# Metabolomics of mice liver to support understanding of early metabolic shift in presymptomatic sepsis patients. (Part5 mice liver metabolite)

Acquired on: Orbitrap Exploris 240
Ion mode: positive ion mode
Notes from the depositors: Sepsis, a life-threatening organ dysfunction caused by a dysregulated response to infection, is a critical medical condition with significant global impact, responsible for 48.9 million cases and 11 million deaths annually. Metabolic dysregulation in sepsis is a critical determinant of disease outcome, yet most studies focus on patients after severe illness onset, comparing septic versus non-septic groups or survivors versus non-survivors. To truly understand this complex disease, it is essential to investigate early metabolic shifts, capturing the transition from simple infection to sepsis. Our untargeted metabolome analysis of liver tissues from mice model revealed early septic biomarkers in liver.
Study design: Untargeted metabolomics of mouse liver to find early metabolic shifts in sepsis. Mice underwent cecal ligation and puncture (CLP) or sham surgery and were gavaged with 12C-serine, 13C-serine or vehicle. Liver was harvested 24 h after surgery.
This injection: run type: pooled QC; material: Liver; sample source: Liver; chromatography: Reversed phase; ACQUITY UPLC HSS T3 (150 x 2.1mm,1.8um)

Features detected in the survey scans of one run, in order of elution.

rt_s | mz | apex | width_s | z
366 | 844.995 | 2.8e5 | 3 | 2
366 | 407.265 | 2.7e5 | 4 | -
366 | 135.102 | 2.6e5 | 7 | -
366 | 328.160 | 2.3e5 | 2 | -
366 | 386.719 | 2.3e5 | 3 | -
366 | 336.159 | 2.0e5 | 3 | -
366 | 361.208 | 1.7e5 | 3 | -
366 | 581.638 | 1.6e5 | 3 | -
366 | 447.739 | 1.5e5 | 3 | -
366 | 157.083 | 1.4e5 | 5 | -
366 | 406.901 | 9.2e5 | 3 | 3
366 | 599.390 | 9.0e5 | 3 | 1
366 | 449.258 | 5.9e5 | 3 | 3
366 | 614.343 | 2.9e5 | 3 | 3
366 | 596.326 | 2.3e5 | 3 | -
366 | 580.661 | 1.8e5 | 3 | -
366 | 437.236 | 1.2e5 | 3 | -
366 | 391.236 | 1.2e5 | 5 | -
367 | 294.145 | 1.4e6 | 3 | 1
367 | 383.222 | 8.3e5 | 3 | -
367 | 359.265 | 6.8e5 | 3 | -
367 | 326.168 | 4.8e5 | 3 | -
367 | 497.277 | 4.4e5 | 3 | 2
367 | 587.345 | 4.2e5 | 3 | 3
367 | 544.280 | 3.4e5 | 5 | 2
367 | 274.213 | 3.4e5 | 3 | -
367 | 710.397 | 3.2e5 | 3 | 2
367 | 332.218 | 2.8e5 | 3 | -
367 | 388.254 | 2.7e5 | 3 | -
367 | 117.091 | 2.2e5 | 7 | -
367 | 277.118 | 2.1e5 | 3 | -
367 | 316.127 | 1.7e5 | 3 | -
367 | 646.337 | 1.7e5 | 5 | 3
367 | 468.767 | 1.4e5 | 3 | -
368 | 601.331 | 8.6e5 | 3 | 2
368 | 225.121 | 7.9e5 | 5 | 1
368 | 676.358 | 7.3e5 | 3 | 2
368 | 223.108 | 6.8e5 | 3 | -
368 | 427.257 | 5.6e5 | 3 | -
368 | 502.289 | 4.9e5 | 3 | -
368 | 458.309 | 3.2e5 | 3 | -
368 | 222.149 | 3.2e5 | 3 | -
368 | 113.096 | 3.0e5 | 5 | -
368 | 158.118 | 2.9e5 | 5 | -
368 | 348.176 | 1.6e5 | 5 | -
368 | 115.075 | 1.5e5 | 5 | -
368 | 95.085 | 1.5e5 | 7 | -
368 | 396.213 | 1.0e6 | 3 | 1
368 | 203.139 | 8.7e5 | 3 | -
368 | 401.251 | 8.1e5 | 3 | -
368 | 164.074 | 4.9e5 | 3 | -
368 | 484.733 | 4.6e5 | 2 | -
368 | 257.093 | 4.5e5 | 3 | -
368 | 393.221 | 3.7e5 | 3 | -
368 | 670.020 | 3.5e5 | 3 | 3
368 | 466.266 | 3.3e5 | 3 | -
368 | 313.186 | 3.2e5 | 3 | -
368 | 715.881 | 2.5e5 | 3 | -
368 | 175.090 | 1.4e5 | 3 | -
369 | 474.292 | 1.4e6 | 3 | 1
369 | 395.732 | 5.8e5 | 3 | 2
369 | 314.181 | 4.6e5 | 3 | -
369 | 536.264 | 4.3e5 | 2 | -
369 | 276.134 | 4.1e5 | 4 | -
369 | 640.839 | 3.9e5 | 3 | -
369 | 297.154 | 3.6e5 | 3 | -
369 | 598.016 | 3.3e5 | 3 | 3
369 | 414.236 | 2.8e5 | 3 | 3
369 | 132.102 | 2.8e5 | 5 | -
369 | 449.015 | 2.5e5 | 3 | -
369 | 448.764 | 2.2e5 | 3 | -
369 | 703.039 | 1.4e5 | 3 | -
370 | 552.711 | 1.2e6 | 3 | -
370 | 253.152 | 9.5e5 | 3 | 1
370 | 552.911 | 9.4e5 | 3 | -
370 | 677.389 | 9.2e5 | 3 | 3
370 | 545.818 | 8.4e5 | 3 | 2
370 | 552.510 | 7.5e5 | 3 | -
370 | 283.129 | 7.2e5 | 3 | -
370 | 553.112 | 6.6e5 | 3 | -
370 | 227.079 | 6.4e5 | 3 | -
370 | 199.058 | 6.1e5 | 5 | -
370 | 387.296 | 6.0e5 | 3 | -
370 | 508.544 | 5.7e5 | 3 | -
370 | 352.187 | 5.0e5 | 3 | -
370 | 644.336 | 4.3e5 | 3 | -
370 | 920.179 | 4.2e5 | 3 | 3
370 | 508.295 | 3.7e5 | 3 | -
370 | 417.235 | 3.6e5 | 3 | -
370 | 262.119 | 3.4e5 | 4 | -
370 | 130.086 | 3.2e5 | 4 | -
370 | 461.333 | 3.1e5 | 4 | -
370 | 696.132 | 2.9e5 | 3 | -
370 | 570.063 | 2.4e5 | 3 | 2
370 | 72.081 | 2.3e5 | 4 | -
370 | 336.232 | 2.3e5 | 2 | -
370 | 696.385 | 2.2e5 | 2 | -
370 | 704.117 | 2.2e5 | 3 | -
370 | 251.137 | 1.8e5 | 4 | -
370 | 282.170 | 1.8e5 | 3 | -
370 | 331.198 | 1.8e5 | 2 | -
370 | 179.128 | 1.4e5 | 3 | -
370 | 185.165 | 1.4e5 | 5 | -
370 | 508.272 | 1.2e5 | 5 | -
370 | 392.904 | 1.4e6 | 3 | 3
370 | 465.798 | 9.4e5 | 3 | 2
370 | 368.229 | 9.1e5 | 3 | -
370 | 302.219 | 7.6e5 | 3 | -
370 | 588.852 | 5.4e5 | 3 | -
370 | 554.796 | 3.9e5 | 2 | 2
370 | 400.880 | 3.6e5 | 3 | 3
370 | 487.324 | 3.6e5 | 3 | -
370 | 370.200 | 2.6e5 | 3 | -
370 | 760.083 | 2.2e5 | 3 | -
370 | 445.636 | 1.2e5 | 7 | 3
371 | 247.165 | 1.4e6 | 3 | -
371 | 708.076 | 1.4e6 | 3 | 3
371 | 531.560 | 7.8e5 | 3 | -
371 | 531.309 | 7.1e5 | 3 | 2
371 | 192.069 | 6.6e5 | 3 | -
371 | 415.748 | 6.4e5 | 3 | 2
371 | 312.153 | 4.8e5 | 3 | -
371 | 324.155 | 4.7e5 | 3 | -
371 | 434.256 | 4.0e5 | 3 | -
371 | 290.171 | 3.9e5 | 3 | -
371 | 214.051 | 3.6e5 | 3 | -
371 | 592.016 | 3.3e5 | 3 | 3
371 | 269.147 | 3.2e5 | 3 | -
371 | 712.646 | 2.9e5 | 3 | -
371 | 418.710 | 2.6e5 | 3 | -
371 | 712.395 | 2.5e5 | 3 | -
371 | 563.623 | 2.3e5 | 3 | 3
371 | 642.026 | 1.8e5 | 3 | -
371 | 201.123 | 1.8e5 | 2 | -
371 | 150.058 | 1.7e5 | 7 | -
371 | 305.208 | 1.7e5 | 3 | -
371 | 642.696 | 1.6e5 | 4 | -
371 | 712.145 | 1.3e5 | 3 | -
372 | 117.055 | 1.2e6 | 4 | -
372 | 166.086 | 1.1e6 | 3 | -
372 | 274.176 | 6.1e5 | 3 | -
372 | 259.105 | 5.7e5 | 3 | -
372 | 144.066 | 5.6e5 | 3 | -
372 | 296.158 | 3.9e5 | 3 | -
372 | 209.138 | 3.4e5 | 3 | -
372 | 551.293 | 3.4e5 | 3 | -
372 | 185.128 | 3.1e5 | 3 | -
372 | 439.267 | 3.0e5 | 3 | -
372 | 174.058 | 2.8e5 | 3 | -
372 | 345.213 | 2.5e5 | 3 | -
372 | 329.223 | 2.1e5 | 2 | -
372 | 445.246 | 1.8e5 | 3 | -
372 | 649.348 | 1.8e5 | 5 | -
372 | 763.447 | 1.6e5 | 3 | -
372 | 594.846 | 1.0e6 | 3 | 2
372 | 410.719 | 4.4e5 | 3 | 2
372 | 453.930 | 2.5e5 | 3 | 3
372 | 779.136 | 2.4e5 | 2 | -
372 | 294.145 | 2.4e5 | 3 | -
372 | 168.099 | 2.3e5 | 3 | -
372 | 635.692 | 2.3e5 | 3 | 3
372 | 638.162 | 2.0e5 | 3 | -
372 | 605.838 | 1.9e5 | 3 | 2
372 | 282.142 | 1.8e5 | 2 | -
372 | 171.114 | 1.4e5 | 3 | -
372 | 797.951 | 1.3e5 | 3 | -
373 | 371.716 | 1.2e6 | 3 | 2
373 | 300.700 | 6.6e5 | 3 | 2
373 | 265.122 | 5.4e5 | 3 | -
373 | 593.344 | 4.1e5 | 3 | 3
373 | 478.264 | 2.8e5 | 3 | -
373 | 569.813 | 2.8e5 | 2 | -
373 | 243.134 | 2.0e5 | 3 | -
373 | 357.213 | 1.9e5 | 7 | -
373 | 563.329 | 1.8e5 | 3 | -
373 | 669.707 | 1.8e5 | 3 | -
373 | 797.700 | 1.5e5 | 3 | -
373 | 463.224 | 1.5e5 | 3 | -
373 | 373.244 | 1.3e5 | 4 | -
374 | 599.390 | 8.7e5 | 3 | 1
374 | 616.855 | 7.9e5 | 3 | 2
374 | 535.064 | 7.2e5 | 3 | -
374 | 289.116 | 6.4e5 | 5 | 1
374 | 712.748 | 5.1e5 | 3 | 3
374 | 472.324 | 4.7e5 | 3 | -
374 | 233.149 | 4.3e5 | 2 | -
374 | 520.784 | 3.9e5 | 3 | -
374 | 408.740 | 3.6e5 | 3 | -
374 | 316.176 | 3.2e5 | 3 | -
374 | 374.238 | 2.5e5 | 3 | -
374 | 411.907 | 2.0e5 | 2 | -
374 | 335.218 | 1.6e5 | 3 | -
374 | 607.676 | 1.5e5 | 3 | -
374 | 391.237 | 1.4e5 | 3 | -
374 | 610.329 | 1.4e5 | 3 | -
374 | 502.305 | 1.3e5 | 3 | -
374 | 534.813 | 7.1e5 | 3 | 2
374 | 415.261 | 7.1e5 | 3 | -
374 | 346.137 | 6.0e5 | 3 | -
374 | 647.397 | 5.7e5 | 3 | 3
